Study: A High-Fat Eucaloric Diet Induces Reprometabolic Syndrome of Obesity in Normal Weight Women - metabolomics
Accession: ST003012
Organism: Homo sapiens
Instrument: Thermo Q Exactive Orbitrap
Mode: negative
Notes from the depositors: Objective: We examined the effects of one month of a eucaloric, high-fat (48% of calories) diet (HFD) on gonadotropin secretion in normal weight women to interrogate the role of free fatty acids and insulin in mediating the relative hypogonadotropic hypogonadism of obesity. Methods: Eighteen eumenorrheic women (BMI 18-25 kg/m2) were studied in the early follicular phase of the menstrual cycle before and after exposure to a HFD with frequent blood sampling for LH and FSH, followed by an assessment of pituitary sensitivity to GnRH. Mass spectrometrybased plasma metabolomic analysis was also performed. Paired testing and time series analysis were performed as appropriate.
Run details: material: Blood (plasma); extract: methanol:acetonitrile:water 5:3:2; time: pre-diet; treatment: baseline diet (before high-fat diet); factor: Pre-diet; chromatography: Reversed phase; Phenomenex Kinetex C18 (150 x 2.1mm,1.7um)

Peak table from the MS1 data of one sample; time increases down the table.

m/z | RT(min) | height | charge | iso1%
420.927 | 0.53 | 1.1e5 | - | -
476.084 | 0.53 | 9.2e4 | - | -
190.038 | 0.53 | 7.5e4 | - | -
386.989 | 0.54 | 8.4e4 | - | -
206.869 | 0.55 | 3.5e5 | - | -
208.867 | 0.55 | 2.0e5 | - | -
194.946 | 0.55 | 1.9e5 | - | -
152.046 | 0.55 | 1.5e5 | - | -
161.011 | 0.55 | 1.3e5 | - | -
445.979 | 0.55 | 9.7e4 | - | -
174.828 | 0.55 | 9.0e4 | - | -
446.978 | 0.55 | 7.7e4 | - | -
154.918 | 0.55 | 7.5e4 | - | -
710.009 | 0.55 | 7.4e4 | - | -
156.040 | 0.55 | 6.2e4 | - | -
182.856 | 0.55 | 4.4e4 | - | -
111.019 | 0.55 | 3.1e5 | - | -
174.946 | 0.55 | 2.1e5 | - | -
131.000 | 0.55 | 1.6e5 | - | -
98.972 | 0.55 | 1.3e5 | - | -
156.983 | 0.55 | 9.6e4 | - | -
174.860 | 0.55 | 9.4e4 | - | -
178.949 | 0.55 | 7.0e4 | - | -
176.022 | 0.55 | 6.0e4 | - | -
85.999 | 0.56 | 3.9e5 | - | -
462.990 | 0.56 | 3.8e5 | - | -
300.005 | 0.56 | 3.8e5 | - | -
78.917 | 0.56 | 3.8e5 | - | -
342.987 | 0.56 | 3.6e5 | - | -
147.029 | 0.56 | 3.5e5 | - | -
299.986 | 0.56 | 3.4e5 | - | -
106.921 | 0.56 | 3.3e5 | - | -
305.977 | 0.56 | 3.1e5 | - | -
407.990 | 0.56 | 3.1e5 | - | -
409.986 | 0.56 | 2.9e5 | 1 | 30
460.993 | 0.56 | 2.9e5 | - | -
327.486 | 0.56 | 2.7e5 | - | -
108.918 | 0.56 | 2.7e5 | - | -
74.939 | 0.56 | 2.7e5 | - | -
464.986 | 0.56 | 2.5e5 | - | -
227.985 | 0.56 | 2.4e5 | - | -
358.980 | 0.56 | 2.2e5 | - | -
256.015 | 0.56 | 2.2e5 | - | -
161.841 | 0.56 | 2.1e5 | - | -
463.988 | 0.56 | 2.1e5 | - | -
217.083 | 0.56 | 2.1e5 | - | -
185.950 | 0.56 | 2.0e5 | - | -
517.990 | 0.56 | 2.0e5 | - | -
209.030 | 0.56 | 1.9e5 | - | -
382.486 | 0.56 | 1.9e5 | - | -
436.488 | 0.56 | 1.9e5 | - | -
91.965 | 0.56 | 1.9e5 | - | -
193.035 | 0.56 | 1.8e5 | - | -
252.974 | 0.56 | 1.8e5 | - | -
432.976 | 0.56 | 1.8e5 | - | -
156.924 | 0.56 | 1.8e5 | - | -
383.485 | 0.56 | 1.8e5 | - | -
489.491 | 0.56 | 1.6e5 | - | -
353.987 | 0.56 | 1.6e5 | - | -
384.484 | 0.56 | 1.6e5 | - | -
159.844 | 0.56 | 1.6e5 | - | -
491.488 | 0.56 | 1.5e5 | - | -
415.948 | 0.56 | 1.5e5 | - | -
180.859 | 0.56 | 1.5e5 | - | -
515.993 | 0.56 | 1.5e5 | - | -
351.977 | 0.56 | 1.5e5 | - | -
461.991 | 0.56 | 1.5e5 | - | -
395.967 | 0.56 | 1.4e5 | - | -
302.982 | 0.56 | 1.4e5 | - | -
435.490 | 0.56 | 1.2e5 | - | -
485.979 | 0.56 | 1.2e5 | - | -
177.859 | 0.56 | 1.2e5 | - | -
178.858 | 0.56 | 1.2e5 | - | -
176.935 | 0.56 | 1.1e5 | - | -
437.487 | 0.56 | 1.0e5 | - | -
332.479 | 0.56 | 1.0e5 | - | -
110.916 | 0.56 | 1.0e5 | - | -
275.481 | 0.56 | 1.0e5 | - | -
422.480 | 0.56 | 1.0e5 | - | -
447.982 | 0.56 | 9.6e4 | - | -
164.045 | 0.56 | 9.6e4 | - | -
370.980 | 0.56 | 9.5e4 | - | -
222.010 | 0.56 | 9.2e4 | - | -
466.984 | 0.56 | 8.9e4 | - | -
210.931 | 0.56 | 8.8e4 | - | -
276.480 | 0.56 | 8.2e4 | - | -
106.013 | 0.56 | 8.1e4 | - | -
513.996 | 0.56 | 7.6e4 | - | -
596.497 | 0.56 | 7.2e4 | - | -
458.997 | 0.56 | 7.2e4 | - | -
112.003 | 0.56 | 7.2e4 | - | -
170.056 | 0.56 | 7.1e4 | - | -
117.029 | 0.56 | 6.2e4 | - | -
303.013 | 0.56 | 5.7e4 | - | -
406.992 | 0.56 | 5.6e4 | - | -
293.993 | 0.56 | 4.7e4 | - | -
331.481 | 0.56 | 2.9e5 | - | -
357.982 | 0.56 | 2.6e5 | - | -
369.983 | 0.56 | 1.5e5 | - | -
340.001 | 0.56 | 1.4e5 | - | -
208.934 | 0.56 | 1.3e5 | - | -
417.946 | 0.56 | 1.1e5 | - | -
479.946 | 0.56 | 1.1e5 | - | -
224.007 | 0.56 | 1.1e5 | - | -
151.873 | 0.56 | 1.1e5 | - | -
375.985 | 0.56 | 9.9e4 | - | -
441.972 | 0.56 | 8.8e4 | - | -
408.988 | 0.56 | 8.5e4 | - | -
118.000 | 0.56 | 7.2e4 | - | -
226.004 | 0.56 | 6.8e4 | - | -
169.006 | 0.56 | 6.5e4 | - | -
164.835 | 0.57 | 2.1e5 | - | -
189.040 | 0.57 | 2.0e5 | - | -
290.993 | 0.57 | 1.8e5 | - | -
688.997 | 0.57 | 1.1e5 | - | -
123.019 | 0.57 | 1.1e5 | - | -
176.858 | 0.57 | 7.1e4 | - | -
295.005 | 0.57 | 6.6e4 | - | -
179.860 | 0.57 | 6.2e4 | - | -
196.894 | 0.57 | 5.8e4 | - | -
129.018 | 0.57 | 3.8e5 | - | -
100.998 | 0.57 | 3.4e5 | - | -
182.031 | 0.57 | 2.6e5 | - | -
191.055 | 0.57 | 2.1e5 | - | -
160.061 | 0.57 | 2.0e5 | - | -
286.026 | 0.57 | 1.4e5 | - | -
221.066 | 0.57 | 1.4e5 | - | -
349.007 | 0.57 | 1.3e5 | - | -
116.003 | 0.57 | 1.2e5 | - | -
434.972 | 0.57 | 1.1e5 | - | -
190.892 | 0.57 | 1.0e5 | - | -
198.934 | 0.57 | 1.0e5 | - | -
487.975 | 0.57 | 8.2e4 | - | -
192.889 | 0.57 | 7.9e4 | - | -
118.013 | 0.57 | 4.8e4 | - | -
172.842 | 0.58 | 4.0e5 | - | -
128.891 | 0.58 | 3.8e5 | 1 | 17
174.839 | 0.58 | 3.6e5 | - | -
141.066 | 0.58 | 3.1e5 | - | -
195.050 | 0.58 | 2.8e5 | - | -
724.975 | 0.58 | 2.2e5 | 1 | 26
157.862 | 0.58 | 2.0e5 | - | -
180.999 | 0.58 | 1.8e5 | - | -
167.833 | 0.58 | 1.6e5 | - | -
252.881 | 0.58 | 1.4e5 | - | -
200.931 | 0.58 | 1.4e5 | - | -
132.885 | 0.58 | 1.4e5 | - | -
176.836 | 0.58 | 1.3e5 | - | -
463.954 | 0.58 | 1.2e5 | - | -
168.831 | 0.58 | 1.1e5 | - | -
760.951 | 0.58 | 1.1e5 | - | -
139.025 | 0.58 | 1.1e5 | - | -
250.880 | 0.58 | 9.8e4 | - | -
335.982 | 0.58 | 8.5e4 | - | -
762.948 | 0.58 | 7.6e4 | - | -
306.938 | 0.58 | 6.5e4 | - | -
184.012 | 0.58 | 4.5e4 | - | -
204.994 | 0.58 | 3.6e5 | - | -
206.031 | 0.58 | 3.5e5 | - | -
199.010 | 0.58 | 3.5e5 | - | -
112.998 | 0.58 | 3.4e5 | - | -
548.000 | 0.58 | 3.3e5 | - | -
439.928 | 0.58 | 3.0e5 | - | -
125.000 | 0.58 | 2.8e5 | - | -
130.050 | 0.58 | 2.3e5 | - | -
154.868 | 0.58 | 2.3e5 | - | -
203.103 | 0.58 | 2.3e5 | - | -
124.014 | 0.58 | 2.1e5 | - | -
96.921 | 0.58 | 2.1e5 | - | -
201.802 | 0.58 | 1.8e5 | - | -
156.865 | 0.58 | 1.5e5 | - | -
112.014 | 0.58 | 1.3e5 | - | -
139.001 | 0.58 | 1.3e5 | - | -
99.007 | 0.58 | 1.0e5 | - | -
96.019 | 0.58 | 1.0e5 | - | -
126.997 | 0.58 | 9.0e4 | - | -
118.040 | 0.58 | 7.9e4 | - | -
150.886 | 0.58 | 7.6e4 | - | -
122.023 | 0.58 | 6.3e4 | - | -
176.982 | 0.58 | 5.3e4 | - | -
94.003 | 0.58 | 4.4e4 | - | -
266.947 | 0.59 | 3.5e5 | - | -
91.002 | 0.59 | 3.5e5 | - | -
84.008 | 0.59 | 3.1e5 | - | -
137.873 | 0.59 | 2.8e5 | - | -
99.924 | 0.59 | 2.6e5 | - | -
155.951 | 0.59 | 2.4e5 | - | -
244.968 | 0.59 | 2.3e5 | - | -
226.976 | 0.59 | 2.3e5 | - | -
201.025 | 0.59 | 2.0e5 | - | -
110.023 | 0.59 | 1.9e5 | - | -
140.045 | 0.59 | 1.6e5 | - | -
121.013 | 0.59 | 1.6e5 | - | -
129.091 | 0.59 | 1.4e5 | - | -
403.951 | 0.59 | 1.4e5 | - | -
264.998 | 0.59 | 1.4e5 | - | -
144.029 | 0.59 | 1.3e5 | - | -
90.018 | 0.59 | 1.3e5 | - | -
128.045 | 0.59 | 1.2e5 | - | -
217.003 | 0.59 | 1.1e5 | - | -
215.936 | 0.59 | 1.0e5 | - | -
264.989 | 0.59 | 9.2e4 | - | -
97.003 | 0.59 | 9.1e4 | - | -
172.993 | 0.59 | 8.6e4 | - | -
140.009 | 0.59 | 8.1e4 | - | -
169.863 | 0.59 | 8.0e4 | - | -
84.019 | 0.59 | 6.9e4 | - | -
142.025 | 0.59 | 6.6e4 | - | -
152.883 | 0.59 | 6.6e4 | - | -
65.997 | 0.59 | 6.2e4 | - | -
213.879 | 0.59 | 5.8e4 | - | -
441.925 | 0.59 | 5.4e4 | - | -
152.936 | 0.59 | 5.3e4 | - | -
178.061 | 0.59 | 4.3e4 | - | -
215.009 | 0.59 | 3.7e4 | - | -
146.982 | 0.59 | 3.9e5 | - | -
127.000 | 0.59 | 3.7e5 | - | -
150.889 | 0.59 | 3.6e5 | - | -
98.965 | 0.59 | 3.5e5 | - | -
124.990 | 0.59 | 3.5e5 | - | -
125.034 | 0.59 | 3.4e5 | - | -
107.024 | 0.59 | 3.3e5 | - | -
73.028 | 0.59 | 3.3e5 | - | -
254.990 | 0.59 | 3.2e5 | - | -
177.033 | 0.59 | 3.1e5 | - | -
260.024 | 0.59 | 3.1e5 | - | -
137.891 | 0.59 | 2.8e5 | - | -
108.019 | 0.59 | 2.5e5 | - | -
220.028 | 0.59 | 2.3e5 | - | -
133.049 | 0.59 | 2.0e5 | - | -
129.029 | 0.59 | 1.9e5 | - | -
234.976 | 0.59 | 1.9e5 | - | -
165.004 | 0.59 | 1.8e5 | - | -
201.038 | 0.59 | 1.8e5 | - | -
157.011 | 0.59 | 1.7e5 | - | -
134.035 | 0.59 | 1.6e5 | - | -
171.027 | 0.59 | 1.6e5 | - | -
118.898 | 0.59 | 1.5e5 | - | -
143.045 | 0.59 | 1.5e5 | - | -
148.051 | 0.59 | 1.5e5 | - | -
112.987 | 0.59 | 1.5e5 | - | -
187.009 | 0.59 | 1.5e5 | - | -
155.045 | 0.59 | 1.3e5 | - | -
142.050 | 0.59 | 1.2e5 | - | -
235.974 | 0.59 | 1.2e5 | - | -
126.018 | 0.59 | 1.1e5 | - | -
152.886 | 0.59 | 1.1e5 | - | -
180.920 | 0.59 | 1.0e5 | - | -
172.946 | 0.59 | 1.0e5 | - | -
139.050 | 0.59 | 9.8e4 | - | -
161.893 | 0.59 | 9.5e4 | - | -
112.039 | 0.59 | 9.4e4 | - | -
127.014 | 0.59 | 8.8e4 | - | -
220.960 | 0.59 | 8.6e4 | - | -
198.028 | 0.59 | 8.4e4 | - | -
166.061 | 0.59 | 8.3e4 | - | -
343.047 | 0.59 | 8.1e4 | - | -
151.006 | 0.59 | 7.7e4 | - | -
94.028 | 0.59 | 7.7e4 | - | -
120.055 | 0.59 | 6.7e4 | - | -
189.087 | 0.59 | 6.3e4 | - | -
138.066 | 0.59 | 6.2e4 | - | -
221.958 | 0.59 | 5.9e4 | - | -
151.050 | 0.59 | 5.6e4 | - | -
267.967 | 0.59 | 5.1e4 | - | -
177.967 | 0.59 | 4.8e4 | - | -
104.024 | 0.59 | 4.8e4 | - | -
321.966 | 0.60 | 2.8e5 | - | -
255.088 | 0.60 | 2.4e5 | - | -
143.070 | 0.60 | 2.4e5 | - | -
144.011 | 0.60 | 1.1e5 | - | -
158.892 | 0.60 | 8.7e4 | - | -
318.015 | 0.60 | 5.5e4 | - | -
152.938 | 0.60 | 4.9e4 | - | -
172.957 | 0.61 | 3.7e5 | - | -
194.905 | 0.61 | 2.6e5 | - | -
194.045 | 0.61 | 2.1e5 | - | -
159.893 | 0.61 | 1.5e5 | - | -
244.998 | 0.61 | 9.9e4 | - | -
84.989 | 0.61 | 8.9e4 | - | -
150.022 | 0.61 | 8.6e4 | - | -
260.999 | 0.61 | 7.8e4 | - | -
154.946 | 0.61 | 4.8e4 | - | -
158.081 | 0.61 | 2.4e4 | - | -
295.028 | 0.61 | 1.6e5 | - | -
84.950 | 0.61 | 6.8e4 | - | -
240.871 | 0.61 | 4.4e4 | - | -
121.028 | 0.62 | 3.6e5 | - | -
167.043 | 0.62 | 3.4e5 | - | -
114.018 | 0.62 | 2.6e5 | - | -
243.039 | 0.62 | 1.8e5 | - | -
205.017 | 0.62 | 1.5e5 | - | -
181.965 | 0.62 | 1.5e5 | - | -
411.004 | 0.62 | 1.2e5 | - | -
79.956 | 0.62 | 9.9e4 | - | -
274.141 | 0.62 | 9.3e4 | - | -
249.021 | 0.62 | 8.5e4 | - | -
214.048 | 0.62 | 6.1e4 | - | -
418.043 | 0.62 | 4.3e4 | - | -
258.987 | 0.62 | 3.2e4 | - | -
147.040 | 0.62 | 2.3e4 | - | -
313.113 | 0.63 | 3.8e5 | - | -
304.071 | 0.63 | 3.7e5 | - | -
213.049 | 0.63 | 1.8e5 | - | -
292.059 | 0.63 | 1.4e5 | - | -
148.061 | 0.63 | 7.2e4 | - | -
265.021 | 0.63 | 6.8e4 | - | -
320.158 | 0.63 | 6.4e4 | - | -
395.096 | 0.63 | 4.7e4 | - | -
230.992 | 0.63 | 3.3e4 | - | -
323.110 | 0.64 | 3.1e5 | - | -
146.058 | 0.64 | 2.7e5 | - | -
213.017 | 0.64 | 2.7e5 | - | -
120.011 | 0.64 | 1.7e5 | - | -
107.034 | 0.64 | 1.0e5 | - | -
99.044 | 0.64 | 8.9e4 | - | -
347.108 | 0.64 | 7.6e4 | - | -
300.076 | 0.64 | 7.5e4 | - | -
167.082 | 0.64 | 6.2e4 | - | -
316.117 | 0.64 | 6.2e4 | - | -
168.066 | 0.64 | 5.5e4 | - | -
210.065 | 0.64 | 4.3e4 | - | -
156.027 | 0.64 | 4.0e4 | - | -
170.043 | 0.64 | 3.9e4 | - | -
117.018 | 0.64 | 3.9e5 | - | -
159.029 | 0.64 | 3.9e5 | - | -
175.024 | 0.64 | 3.8e5 | - | -
466.053 | 0.64 | 3.7e5 | 1 | 22
125.023 | 0.64 | 3.6e5 | - | -
278.981 | 0.64 | 3.4e5 | - | -
95.012 | 0.64 | 3.2e5 | - | -
223.046 | 0.64 | 2.9e5 | - | -
193.035 | 0.64 | 1.9e5 | - | -
247.023 | 0.64 | 1.9e5 | - | -
141.018 | 0.64 | 1.6e5 | - | -
99.007 | 0.64 | 1.6e5 | - | -
357.104 | 0.64 | 1.3e5 | - | -
299.098 | 0.64 | 1.3e5 | - | -
237.061 | 0.64 | 1.2e5 | - | -
307.115 | 0.64 | 1.2e5 | - | -
204.981 | 0.64 | 1.1e5 | - | -
226.057 | 0.64 | 9.4e4 | - | -
254.044 | 0.64 | 9.2e4 | - | -
222.062 | 0.64 | 8.3e4 | - | -
97.028 | 0.64 | 8.0e4 | - | -
296.099 | 0.64 | 7.3e4 | - | -
218.067 | 0.64 | 7.3e4 | - | -
342.140 | 0.64 | 7.1e4 | - | -
271.068 | 0.64 | 6.5e4 | - | -
355.137 | 0.64 | 6.5e4 | - | -
341.109 | 0.64 | 6.2e4 | - | -
344.075 | 0.64 | 5.9e4 | - | -
302.101 | 0.64 | 5.8e4 | - | -
461.085 | 0.64 | 4.8e4 | - | -
200.054 | 0.64 | 4.5e4 | - | -
207.051 | 0.64 | 3.9e4 | - | -
231.027 | 0.64 | 3.4e4 | - | -
405.047 | 0.64 | 3.1e4 | - | -
151.060 | 0.65 | 3.4e5 | - | -
282.120 | 0.65 | 1.8e5 | - | -
132.065 | 0.65 | 9.5e4 | - | -
144.065 | 0.65 | 6.6e4 | - | -
217.047 | 0.65 | 5.4e4 | - | -
186.038 | 0.65 | 5.3e4 | - | -
434.107 | 0.65 | 4.9e4 | - | -
321.081 | 0.65 | 4.7e4 | - | -
488.035 | 0.65 | 3.7e4 | - | -
253.056 | 0.65 | 3.4e4 | - | -
296.992 | 0.65 | 3.2e4 | - | -
287.086 | 0.65 | 3.0e4 | - | -
76.003 | 0.65 | 2.4e4 | - | -
304.000 | 0.65 | 1.2e5 | - | -
381.102 | 0.65 | 9.1e4 | - | -
261.059 | 0.65 | 6.9e4 | - | -
242.052 | 0.65 | 5.4e4 | - | -
121.050 | 0.65 | 3.5e4 | - | -
227.104 | 0.65 | 3.5e4 | - | -
247.044 | 0.65 | 2.9e4 | - | -
387.115 | 0.65 | 2.3e4 | - | -
220.119 | 0.66 | 3.6e5 | - | -
196.074 | 0.66 | 1.6e5 | - | -
340.161 | 0.66 | 1.4e5 | - | -
306.167 | 0.66 | 1.3e5 | - | -
366.109 | 0.66 | 1.2e5 | - | -
142.050 | 0.66 | 8.8e4 | - | -
151.039 | 0.66 | 6.8e4 | - | -
152.045 | 0.66 | 5.9e4 | - | -
162.076 | 0.66 | 4.9e4 | - | -
199.037 | 0.66 | 1.9e5 | - | -
151.025 | 0.66 | 1.7e5 | - | -
134.027 | 0.66 | 1.3e5 | - | -
222.098 | 0.66 | 8.5e4 | - | -
98.955 | 0.66 | 2.4e4 | - | -
279.039 | 0.67 | 1.9e5 | - | -
203.001 | 0.67 | 1.8e5 | - | -
328.108 | 0.67 | 1.8e5 | - | -
125.017 | 0.67 | 1.6e5 | - | -
157.086 | 0.67 | 1.6e5 | - | -
245.078 | 0.67 | 9.7e4 | - | -
145.086 | 0.67 | 7.4e4 | - | -
